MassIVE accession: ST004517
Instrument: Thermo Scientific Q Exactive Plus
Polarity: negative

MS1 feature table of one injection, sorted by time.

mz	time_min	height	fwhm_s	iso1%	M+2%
553.211	11.64	2.8e5	3	31	-
545.279	11.64	2.5e5	3	36	-
443.257	11.64	2.5e5	3	-	-
559.311	11.64	1.8e5	3	-	-
507.205	11.64	1.5e5	3	-	-
97.440	11.64	1.2e5	4	-	-
84.009	11.64	1.2e5	24	-	-
547.146	11.66	4.5e5	3	29	-
553.321	11.66	2.5e5	3	-	-
513.289	11.66	1.4e5	3	-	-
443.284	11.66	9.8e4	7	-	-
307.119	11.67	7.2e5	3	15	-
621.219	11.67	3.3e5	3	35	-
373.179	11.67	3.3e5	4	17	-
955.528	11.67	1.6e5	3	50	-
637.178	11.67	1.4e5	5	36	-
675.342	11.67	1.1e5	6	45	-
423.275	11.68	5.8e5	3	25	-
513.343	11.68	4.5e5	4	37	-
328.162	11.68	3.5e5	4	39	-
657.331	11.68	1.0e5	3	-	-
589.303	11.68	9.0e4	3	-	-
627.375	11.70	1.1e6	5	37	8
347.187	11.70	5.2e5	3	22	-
591.172	11.70	4.0e5	4	32	7
665.245	11.70	3.0e5	3	34	-
647.380	11.70	2.9e5	4	40	-
324.218	11.70	2.6e5	3	-	-
465.322	11.70	2.4e5	3	35	-
565.284	11.70	2.3e5	4	31	-
337.168	11.70	2.1e5	6	40	-
469.258	11.70	1.7e5	4	25	-
795.476	11.70	1.6e5	3	52	-
741.312	11.70	1.3e5	3	40	-
551.323	11.70	9.4e4	3	-	-
791.458	11.70	9.1e4	4	38	-
393.265	11.71	8.3e5	3	25	-
611.344	11.71	2.9e5	4	38	-
439.270	11.71	1.9e5	3	24	-
681.204	11.71	1.2e5	5	39	-
485.222	11.71	1.2e5	3	-	-
554.316	11.72	7.7e5	4	34	-
481.317	11.72	6.4e5	3	28	-
709.271	11.72	2.2e5	3	43	-
243.066	11.72	1.9e5	3	-	-
257.176	11.72	1.6e5	3	-	-
400.271	11.72	1.5e5	3	-	-
755.299	11.73	1.1e6	3	40	11
941.512	11.73	7.4e5	3	54	17
635.198	11.73	3.6e5	3	34	-
969.508	11.73	2.6e5	3	51	-
497.349	11.73	2.1e5	3	35	-
478.318	11.73	2.0e5	3	30	-
677.358	11.74	2.8e5	3	39	-
753.320	11.74	1.7e5	3	-	-
399.221	11.74	1.5e5	3	-	-
725.230	11.74	1.3e5	4	37	-
207.919	11.74	1.1e5	17	-	-
155.874	11.74	1.1e5	22	-	-
655.334	11.74	1.0e5	3	-	-
799.326	11.76	8.3e5	3	41	11
146.939	11.76	6.0e5	39	-	-
797.348	11.76	1.4e5	3	47	-
221.082	11.76	1.4e5	4	-	-
843.379	11.77	6.3e5	4	46	13
492.274	11.77	5.8e5	3	21	-
957.544	11.77	4.7e5	5	52	17
715.391	11.77	3.6e5	3	43	-
679.225	11.77	2.9e5	4	33	-
247.138	11.77	1.4e5	3	-	-
102.949	11.77	1.3e5	39	-	-
841.399	11.77	1.1e5	4	-	-
341.197	11.77	1.0e5	5	-	-
769.278	11.77	1.0e5	4	-	-
342.175	11.78	6.3e5	3	18	-
289.071	11.78	4.2e5	4	-	-
955.529	11.78	4.0e5	3	-	-
781.410	11.78	3.3e5	4	38	10
529.285	11.78	2.7e5	4	27	-
1003.552	11.78	2.0e5	5	49	-
413.201	11.78	1.5e5	3	-	-
515.269	11.78	1.3e5	3	30	-
469.317	11.78	9.8e4	3	-	-
887.407	11.80	5.3e5	3	48	15
809.457	11.80	3.7e5	3	-	-
723.251	11.80	2.1e5	4	38	-
813.305	11.80	9.7e4	4	43	-
929.457	11.80	9.0e4	3	-	-
931.436	11.81	5.0e5	5	47	14
767.299	11.81	1.9e5	5	43	-
478.318	11.81	1.6e5	3	-	-
519.345	11.81	1.2e5	2	-	-
857.357	11.81	9.5e4	4	38	-
941.548	11.82	1.1e6	3	58	19
975.446	11.82	4.1e5	4	52	19
1019.474	11.82	3.5e5	4	53	17
524.342	11.82	3.0e5	3	35	-
473.252	11.82	2.9e5	5	29	-
540.276	11.82	1.8e5	3	-	-
811.327	11.82	1.6e5	4	44	-
536.269	11.82	1.6e5	3	-	-
649.396	11.82	1.4e5	2	46	-
551.195	11.82	1.2e5	3	-	-
401.128	11.82	1.1e5	3	-	-
811.560	11.82	1.0e5	3	54	-
572.327	11.82	9.4e4	4	39	-
570.344	11.83	3.2e5	3	31	-
1063.502	11.83	3.0e5	4	52	20
511.274	11.83	1.0e5	3	-	-
190.929	11.85	9.5e5	39	-	-
795.477	11.85	7.3e5	3	45	13
955.528	11.85	7.0e5	4	53	-
315.064	11.85	4.4e5	4	10	-
469.227	11.85	4.0e5	3	27	-
554.316	11.85	2.5e5	3	-	-
1107.509	11.85	2.4e5	4	48	-
855.379	11.85	1.4e5	4	48	-
483.333	11.85	1.2e5	3	-	-
505.136	11.85	9.2e4	3	-	-
512.269	11.86	9.3e5	4	29	-
1151.536	11.86	2.0e5	4	62	28
357.183	11.86	1.8e5	4	39	-
327.218	11.86	1.6e5	8	17	-
1195.563	11.86	1.3e5	3	48	24
380.190	11.86	1.2e5	3	-	-
641.354	11.86	1.1e5	2	-	-
855.525	11.86	1.1e5	3	-	-
899.408	11.86	1.1e5	5	50	-
349.202	11.87	3.6e5	3	18	-
395.190	11.87	3.3e5	4	24	-
538.285	11.87	2.0e5	3	33	-
673.327	11.87	1.9e5	3	35	-
185.950	11.87	1.5e5	18	-	-
313.072	11.87	9.5e4	2	-	-
943.419	11.87	9.2e4	4	56	-
492.274	11.88	3.9e5	3	21	-
524.269	11.88	2.4e5	3	29	-
328.163	11.88	2.2e5	3	34	-
440.265	11.88	1.9e5	4	28	-
535.274	11.88	1.7e5	3	-	-
520.750	11.88	1.3e5	3	48	-
283.192	11.88	1.2e5	3	-	-
624.319	11.88	1.2e5	3	40	-
423.276	11.88	1.1e5	3	-	-
559.332	11.88	1.0e5	4	-	-
408.297	11.89	6.1e5	2	21	-
287.612	11.89	1.3e5	13	27	-
715.392	11.89	9.3e4	5	35	-
827.505	11.90	4.7e5	3	49	15
452.323	11.90	4.3e5	3	22	-
599.252	11.90	3.3e5	3	38	-
301.120	11.90	2.3e5	3	-	-
553.321	11.90	1.6e5	3	-	-
473.109	11.90	1.3e5	3	-	-
781.410	11.90	1.1e5	3	-	-
427.216	11.90	9.9e4	3	-	-
522.327	11.90	9.6e4	3	-	-
841.508	11.90	9.4e4	3	-	-
101.981	11.91	3.9e5	14	-	-
124.002	11.91	1.7e5	6	-	-
793.461	11.91	1.6e5	4	52	-
627.246	11.91	1.4e5	4	33	-
290.198	11.91	1.4e5	7	18	-
327.266	11.91	1.3e5	2	-	-
84.991	11.91	1.1e5	17	-	-
435.287	11.92	2.2e5	3	32	22
445.238	11.93	1.4e5	5	24	-
549.308	11.94	4.1e5	3	-	-
550.322	11.94	3.0e5	2	-	-
422.258	11.94	2.7e5	3	-	-
418.264	11.94	2.1e5	2	-	-
865.509	11.94	1.4e5	3	48	-
765.466	11.95	6.5e5	3	43	-
551.324	11.95	2.8e5	3	24	-
554.317	11.95	1.7e5	4	32	-
89.939	11.95	1.5e5	3	-	-
911.554	11.96	3.8e5	2	56	-
162.839	11.96	3.4e5	9	-	-
160.842	11.96	3.0e5	18	-	-
551.305	11.96	2.8e5	4	34	-
957.544	11.96	2.4e5	3	53	-
349.202	11.96	2.0e5	2	-	-
345.171	11.96	1.0e5	2	-	-
164.836	11.96	9.7e4	19	-	-
495.318	11.96	9.1e4	7	-	-
625.359	11.97	8.4e5	3	37	-
387.287	11.97	4.8e5	3	-	-
419.277	11.97	4.2e5	2	-	-
549.343	11.97	3.4e5	4	39	-
88.385	11.97	3.1e5	4	-	-
402.286	11.97	3.0e5	3	-	-
193.087	11.97	2.7e5	3	-	-
187.942	11.97	2.1e5	9	-	-
257.082	11.97	1.9e5	3	-	-
529.285	11.97	1.7e5	4	42	-
392.229	11.97	1.2e5	8	16	-
492.333	11.97	1.1e5	3	-	-
232.931	11.97	1.1e5	5	25	-
169.026	11.97	1.1e5	6	-	-
355.083	11.97	1.0e5	3	-	-
248.922	11.97	9.3e4	4	-	-
493.224	11.98	1.0e6	4	27	-
88.498	11.98	4.6e5	2	-	-
590.246	11.98	4.4e5	5	33	-
925.570	11.98	3.6e5	3	58	16
571.167	11.98	3.5e5	4	30	12
858.499	11.98	2.9e5	3	36	16
863.491	11.98	2.8e5	3	57	-
965.511	11.98	2.7e5	2	35	19
880.521	11.98	2.5e5	3	43	12
313.239	11.98	2.1e5	2	-	-
943.528	11.98	2.1e5	2	59	-
633.401	11.98	2.1e5	3	63	-
503.338	11.98	1.9e5	4	-	-
88.496	11.98	1.8e5	2	-	-
556.259	11.98	1.3e5	4	34	-
88.609	11.98	1.2e5	2	-	-
971.563	11.98	1.2e5	2	62	-
478.317	11.98	1.2e5	5	38	47
117.812	11.98	1.1e5	4	-	-
413.164	12.00	3.5e5	3	-	-
470.275	12.00	3.3e5	2	-	-
97.439	12.00	1.9e5	3	-	-
689.354	12.00	1.9e5	3	-	-
489.270	12.00	1.3e5	3	-	-
270.943	12.00	1.1e5	11	-	-
841.508	12.00	1.0e6	4	50	15
407.280	12.00	9.8e5	3	-	-
475.267	12.00	4.1e5	3	28	-
492.297	12.00	3.8e5	3	26	-
461.291	12.00	3.6e5	3	-	-
531.300	12.00	3.5e5	4	31	-
481.317	12.00	3.0e5	4	26	-
464.302	12.00	2.3e5	3	-	-
315.182	12.00	1.7e5	4	-	-
688.369	12.00	1.2e5	2	-	-
556.219	12.00	9.2e4	5	31	-
679.368	12.00	9.0e4	2	-	-
405.265	12.02	3.8e5	4	26	-
511.328	12.02	2.1e5	7	-	-
393.265	12.02	1.1e5	4	-	-
447.134	12.02	1.1e5	3	-	-
451.270	12.03	5.4e5	4	25	-
376.199	12.03	3.4e5	7	39	-
378.286	12.03	2.8e5	2	-	-
753.428	12.03	2.1e5	4	-	-
425.201	12.03	1.9e5	3	-	-
295.617	12.03	1.4e5	10	43	-
307.192	12.03	1.3e5	5	-	-
116.929	12.04	1.0e6	31	-	-
146.966	12.04	9.7e5	4	-	-
647.380	12.04	7.4e5	3	38	-
334.260	12.04	7.3e5	3	18	-
239.060	12.04	3.8e5	3	-	-
101.981	12.04	3.1e5	4	-	-
300.255	12.04	2.4e5	3	-	-
693.385	12.04	1.7e5	3	-	-
547.263	12.06	2.8e5	3	56	-
520.329	12.06	2.7e5	3	-	-
408.284	12.06	2.6e5	3	-	-
347.187	12.06	1.8e5	3	-	-
286.239	12.07	1.1e6	3	21	-
653.263	12.07	5.0e5	4	34	-
589.316	12.07	4.1e5	2	31	41
465.322	12.07	4.0e5	3	27	-
449.291	12.07	3.3e5	4	39	-
243.160	12.07	2.6e5	3	-	-
1097.540	12.07	2.2e5	3	61	19
492.273	12.07	2.2e5	3	24	-
671.274	12.07	1.8e5	2	32	-
85.052	12.07	1.5e5	2	-	-
657.332	12.08	4.1e5	4	36	12
522.344	12.08	2.4e5	3	31	-
491.287	12.08	2.0e5	4	-	-
500.324	12.08	1.7e5	2	-	-
343.104	12.08	1.6e5	2	-	-
660.336	12.08	1.5e5	4	39	-
643.407	12.08	1.4e5	4	31	-
311.223	12.08	9.6e4	9	-	-
84.008	12.08	9.3e4	4	-	-
689.312	12.08	9.0e4	4	31	-
526.284	12.09	3.0e5	3	28	-
825.488	12.09	2.7e5	3	65	-
686.321	12.09	2.1e5	3	40	-
319.155	12.09	1.5e5	3	-	-
599.344	12.09	1.5e5	3	-	-
431.265	12.09	1.0e5	3	-	-
315.064	12.09	8.9e4	3	-	-
651.411	12.11	9.0e5	3	36	-
402.286	12.11	4.0e5	5	-	-
419.276	12.11	2.9e5	4	-	-
549.289	12.11	2.6e5	4	28	-
383.071	12.11	1.9e5	4	-	-
259.192	12.11	1.6e5	2	-	-
509.258	12.11	1.3e5	4	-	-
581.241	12.12	1.1e6	3	33	-
451.270	12.12	4.8e5	3	29	-
405.265	12.12	3.1e5	3	-	-
620.344	12.12	1.1e5	2	-	-
793.461	12.13	8.9e5	3	45	-
841.508	12.13	3.4e5	3	47	-
291.160	12.13	3.1e5	3	-	-
483.254	12.13	1.9e5	3	-	-
337.166	12.13	1.7e5	3	-	-
430.281	12.13	1.6e5	2	-	-
451.216	12.13	1.5e5	5	25	-
759.311	12.13	1.1e5	5	-	-
435.275	12.13	1.0e5	4	-	-
497.349	12.14	3.3e5	3	-	-
427.180	12.14	1.9e5	3	27	-
253.145	12.14	1.6e5	3	-	-
492.333	12.14	1.5e5	3	-	-
545.316	12.14	9.1e4	5	-	-
535.364	12.16	4.6e5	3	35	-
101.981	12.16	3.8e5	7	-	-
491.287	12.16	2.5e5	4	-	-
223.134	12.16	2.1e5	3	-	-
185.950	12.16	1.4e5	7	-	-
124.002	12.16	1.3e5	7	-	-
84.991	12.16	1.1e5	7	-	-
258.916	12.16	1.1e5	7	-	-
168.987	12.16	9.7e4	7	-	-
827.502	12.16	9.3e4	4	42	-
583.292	12.17	1.1e5	3	-	-
129.976	12.17	9.7e4	7	-	-
437.291	12.18	1.2e6	3	28	-
465.322	12.18	1.1e6	3	27	-
116.929	12.18	1.0e6	8	-	-
611.344	12.18	3.3e5	3	-	-
1113.571	12.18	3.2e5	3	57	-
1067.565	12.18	2.2e5	3	57	-
227.129	12.18	2.0e5	3	-	-
539.265	12.18	1.8e5	3	-	-
719.400	12.19	3.0e5	4	24	-
842.509	12.19	2.7e5	7	46	-
86.720	12.19	2.6e5	4	-	-
362.156	12.19	2.2e5	4	-	-
481.317	12.19	1.4e5	3	-	-
941.548	12.19	1.0e5	3	-	-
497.348	12.21	1.0e6	4	-	-
555.300	12.21	3.2e5	3	-	-
497.295	12.21	2.1e5	6	-	-
379.076	12.21	1.2e6	3	-	-
442.072	12.21	8.7e5	3	-	-
451.270	12.21	5.5e5	5	23	-
736.952	12.21	5.2e5	2	52	-
507.205	12.21	4.4e5	7	37	-
447.260	12.21	4.0e5	4	40	-
405.265	12.21	3.8e5	5	-	-
464.093	12.21	3.6e5	3	-	-
301.627	12.21	3.1e5	16	39	-
313.072	12.21	2.2e5	4	-	-
548.208	12.21	1.9e5	4	-	-
407.013	12.21	1.5e5	3	-	-
407.554	12.21	1.3e5	3	-	-
537.344	12.21	1.2e5	6	-	-
353.083	12.23	8.5e5	4	-	-
813.576	12.23	8.3e5	3	58	-
593.130	12.23	6.7e5	3	-	-
90.955	12.23	5.7e5	3	-	-
203.893	12.23	4.7e5	3	-	-
113.323	12.23	4.2e5	3	-	-
599.320	12.23	4.1e5	11	42	-
851.593	12.23	3.8e5	3	48	58
525.216	12.23	3.5e5	3	47	-
523.305	12.23	3.2e5	10	-	-
416.078	12.23	3.0e5	3	-	-
101.821	12.23	3.0e5	3	-	-
204.144	12.23	2.8e5	3	-	-
483.296	12.23	1.6e5	5	-	-
491.301	12.23	1.3e5	7	-	-
505.257	12.23	1.2e5	3	-	-
498.315	12.23	1.2e5	4	-	-
97.439	12.24	5.4e5	3	-	-
703.337	12.24	5.3e5	3	-	-
841.508	12.24	5.0e5	5	-	-
599.251	12.24	2.5e5	2	-	-
607.349	12.24	2.4e5	5	-	-
479.301	12.24	2.2e5	4	-	-
407.546	12.24	1.9e5	5	-	-
497.312	12.24	1.8e5	7	-	-
452.261	12.24	1.8e5	4	-	-
521.348	12.24	1.6e5	3	-	-
113.574	12.24	1.4e5	3	-	-
406.407	12.24	1.4e5	4	-	-
551.305	12.24	1.3e5	10	-	-
465.287	12.24	1.2e5	6	-	-
114.934	12.24	1.2e5	11	-	-
93.175	12.24	1.2e5	3	-	-
873.648	12.24	1.2e5	4	-	-
96.960	12.24	9.3e4	4	-	-
539.359	12.24	9.2e4	11	-	-
215.010	12.25	3.0e5	728	-	-
134.865	12.25	1.9e5	20	-	-
915.545	12.25	1.8e5	5	-	-
499.201	12.25	1.7e5	3	-	-
471.260	12.27	6.1e5	7	41	-
511.303	12.27	5.4e5	2	35	-
553.211	12.27	3.6e5	7	30	-
878.626	12.27	2.6e5	2	60	-
